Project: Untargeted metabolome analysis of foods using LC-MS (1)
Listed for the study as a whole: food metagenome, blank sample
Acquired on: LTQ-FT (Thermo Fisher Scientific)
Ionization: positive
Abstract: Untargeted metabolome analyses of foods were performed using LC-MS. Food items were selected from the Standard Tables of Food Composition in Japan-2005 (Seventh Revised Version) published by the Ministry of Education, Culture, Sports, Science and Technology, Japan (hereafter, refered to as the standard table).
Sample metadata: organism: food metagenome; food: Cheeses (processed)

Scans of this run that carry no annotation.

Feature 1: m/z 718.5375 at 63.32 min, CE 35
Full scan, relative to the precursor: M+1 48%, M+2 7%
strong (>30%): 577.5612
weak (<5%): 662.4482 685.9795

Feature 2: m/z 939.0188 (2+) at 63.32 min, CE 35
strong (>30%): 583.4581 889.6208 908.5389 1152.6646
medium (5-30%): 497.3323 725.6307 742.0046 838.4634 839.9670 880.7317 909.6730 921.4235 969.4770 1039.6124 1153.9062 1195.6638 1294.7401 1295.7526 1381.8632 1464.7303 1482.6279 1483.3615

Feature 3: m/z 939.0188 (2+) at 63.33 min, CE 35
strong (>30%): 890.0327 909.5757 921.8536 1153.6654 1483.6630 1866.9280
medium (5-30%): 583.5232 682.6027 725.4932 742.5825 840.0782 841.5262 875.9448 881.0339 908.4761 969.5850 1152.6329 1254.7366 1295.6866 1381.8700 1382.5529 1482.6156

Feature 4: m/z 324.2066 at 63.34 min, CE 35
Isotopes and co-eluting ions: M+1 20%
strong (>30%): 268.1328
weak (<5%): 212.1193

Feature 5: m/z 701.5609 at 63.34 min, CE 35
strong (>30%): 364.3575 365.4127 683.3647
medium (5-30%): 266.3259 326.1282 412.2909 438.5096 439.3541 460.5359 511.6010 521.1996 542.3676 570.4250 593.2791 603.3333 617.9826 624.0695 636.5228 641.0688 655.4103 664.3499 671.8743

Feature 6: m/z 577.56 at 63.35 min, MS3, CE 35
strong (>30%): 152.2011 237.2414 247.3726 503.5949
medium (5-30%): 162.8524 191.2007 239.0929 265.0565 521.4966 558.0135

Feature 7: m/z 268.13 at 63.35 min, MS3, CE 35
strong (>30%): 212.0389
medium (5-30%): 252.1168

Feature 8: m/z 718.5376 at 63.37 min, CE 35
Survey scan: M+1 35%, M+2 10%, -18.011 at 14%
strong (>30%): 577.5284
weak (<5%): 665.9493

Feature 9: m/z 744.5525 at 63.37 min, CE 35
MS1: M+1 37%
strong (>30%): 603.5779
medium (5-30%): 664.3768
weak (<5%): 286.1216 507.2237 574.5284 657.8651 662.1770 732.3599

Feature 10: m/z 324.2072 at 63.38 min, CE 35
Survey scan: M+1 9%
strong (>30%): 268.1771
weak (<5%): 212.1577

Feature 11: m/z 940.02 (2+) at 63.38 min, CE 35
strong (>30%): 583.3242 742.4275 881.0576 889.8488 908.5621 921.9498 1153.6127 1295.6366 1382.7690 1483.7396
medium (5-30%): 584.3065 725.5130 840.4388 875.9087 890.6359 970.5358 1040.5488 1152.4639 1178.2615 1294.5818 1296.5881 1484.8872

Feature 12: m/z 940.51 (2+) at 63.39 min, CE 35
strong (>30%): 742.7744 881.2720 890.4988 922.7463
medium (5-30%): 583.4053 584.1403 832.1374 838.3110 841.0571 908.8327 909.6038 923.6959 970.2575 1040.5686 1041.5234 1088.3914 1117.5784 1153.4172 1154.5447 1296.8739 1484.9655 1881.4797

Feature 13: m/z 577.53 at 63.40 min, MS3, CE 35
strong (>30%): 239.4027 247.3025 265.4047
medium (5-30%): 256.9974 281.2188 288.0803 303.4908 325.4878 503.5601

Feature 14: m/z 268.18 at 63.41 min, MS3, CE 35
strong (>30%): 212.0592
medium (5-30%): 252.2261

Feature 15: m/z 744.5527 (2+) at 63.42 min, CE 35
strong (>30%): 603.6265
medium (5-30%): 797.3804
weak (<5%): 630.4373 685.0529 725.9718 735.3854 777.9091 931.2449 1142.7039

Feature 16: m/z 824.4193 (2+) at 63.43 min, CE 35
strong (>30%): 735.5453 742.0172 743.2097 806.4815 842.3550 913.3752
medium (5-30%): 491.2117 570.2711 596.3387 641.2797 643.0325 715.0766 792.3908 807.4385 843.4604 905.6071 1041.1982 1052.5372 1157.2812 1165.7231 1482.2977 1483.2523

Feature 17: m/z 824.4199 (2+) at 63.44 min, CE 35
strong (>30%): 749.4092 790.1409 806.4539 842.3450 891.1498 893.3427 917.9675
medium (5-30%): 475.5436 570.5029 740.4234 767.2252 779.6483 793.2159 815.0724 900.2932 905.3196 913.4280 950.1046 951.3235 1021.1353 1050.4232 1070.6514

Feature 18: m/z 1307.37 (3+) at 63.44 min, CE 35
strong (>30%): 1908.8068 1989.3615 1990.0726 1996.9969 1999.8298
medium (5-30%): 594.3977 1032.5088 1275.5413 1334.5349 1415.7216 1431.3809 1435.2035 1444.1028 1589.2867 1844.3339 1847.7811 1921.9137 1941.3920 1970.7264 1983.7224 1991.8695 1998.4818

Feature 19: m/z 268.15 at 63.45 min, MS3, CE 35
strong (>30%): 212.0457
medium (5-30%): 252.1066

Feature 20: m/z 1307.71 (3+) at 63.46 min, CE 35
strong (>30%): 1858.5100 1948.9387 1963.9420
medium (5-30%): 1241.0697 1251.8254 1275.9648 1426.6294 1966.9988 1969.2833 1972.2244 1976.9508 1980.4407 1986.6956 1988.6682
weak (<5%): 1444.1354 1618.5353 1636.3429 1880.2230 1881.3293 1917.8025 1941.5778 1989.5681

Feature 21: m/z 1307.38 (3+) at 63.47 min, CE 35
strong (>30%): 1956.5280 1957.2833 1998.5432
medium (5-30%): 1148.3462 1269.1069 1276.4609 1409.4438 1525.1573 1845.7587 1871.7089 1879.4724 1920.8152 1922.6866 1927.8378 1951.4601 1964.6682 1966.1477 1972.6838 1984.7260
weak (<5%): 1010.8940 1334.9731 1435.5620

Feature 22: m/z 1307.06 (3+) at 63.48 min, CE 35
strong (>30%): 1998.8479
medium (5-30%): 1285.8063 1291.8540 1872.5402 1897.0861 1958.5807 1968.7223 1972.3563 1979.6282 1984.4768 1994.9657
weak (<5%): 1137.6523 1257.4498 1277.2593 1329.5796 1373.9752 1479.1930 1903.2528 1951.2382 1976.9547 1986.7478 1994.2252

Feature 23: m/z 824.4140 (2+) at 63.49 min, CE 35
strong (>30%): 565.4068 659.0600 735.2913 741.5389 743.0804 751.7355 806.3925 842.3065 887.6177 895.6840 901.1970 939.4105 951.4932 1052.8417 1066.1320 1070.2581 1157.6572 1174.7920 1482.3623
medium (5-30%): 506.8493 807.0466 809.2224

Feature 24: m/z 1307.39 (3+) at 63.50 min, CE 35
strong (>30%): 1929.6780 1958.9303 1999.8236
medium (5-30%): 1928.2717 1931.0818 1951.2699 1956.2957 1977.2089 1978.0515 1998.8756
weak (<5%): 949.2236 1043.2439 1896.1866 1914.5199 1943.7982 1968.2234 1969.1506 1974.3914 1975.7649 1982.5917 1996.4144

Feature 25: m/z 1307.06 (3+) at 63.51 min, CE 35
strong (>30%): 1876.4636 1991.7512
medium (5-30%): 1134.4006 1250.3269 1292.1145 1334.7991 1597.9890 1938.9778 1973.3085 1982.0314 1993.9628
weak (<5%): 506.0057 1111.4453 1724.5525 1727.4296 1905.4358 1917.4558 1929.8566 1940.4733 1945.0696 1962.3264 1992.8700

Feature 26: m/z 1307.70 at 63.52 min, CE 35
strong (>30%): 1032.6392 1228.6532 1251.5853 1252.6609
medium (5-30%): 905.1205 933.6625 940.0027 948.9578 1020.5933 1084.2661 1090.2668 1130.7605 1152.3668 1163.8357 1178.5819 1194.8611 1203.8865 1223.7139 1241.2313 1272.9558 1273.9348 1286.9609

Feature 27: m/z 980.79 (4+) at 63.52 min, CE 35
strong (>30%): 1032.4979 1980.1732 1995.4960
medium (5-30%): 626.3274 707.8828 737.3387 897.5757 905.6641 962.7002 1228.9559 1414.7319 1444.1124 1843.2405 1951.3695 1957.9569 1964.9108 1967.7195 1972.9957 1981.0170 1984.5038 1991.2177 1997.6254

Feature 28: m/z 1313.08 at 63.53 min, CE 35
strong (>30%): 1121.7809 1149.5090 1286.8235 1294.4839 1297.9813
medium (5-30%): 458.2787 459.4545 697.4547 757.0725 978.0244 1143.1881 1147.6621 1285.6000

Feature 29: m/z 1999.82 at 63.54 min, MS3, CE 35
strong (>30%): 1996.4280
medium (5-30%): 1900.6121 1965.6333 1972.5674 1998.2461
weak (<5%): 1911.5242 1919.3965 1922.5127 1957.1758 1969.9460

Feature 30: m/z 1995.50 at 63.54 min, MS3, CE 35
strong (>30%): 1822.6970 1923.5310 1933.8767 1948.0085 1958.8364 1986.9246
medium (5-30%): 1825.5283 1872.5312 1883.7461 1914.3918 1916.2336 1920.9495 1932.4324 1946.9253 1952.8254 1964.2290 1967.5618 1969.0750 1979.7271 1983.9807 1991.0872 1993.2861
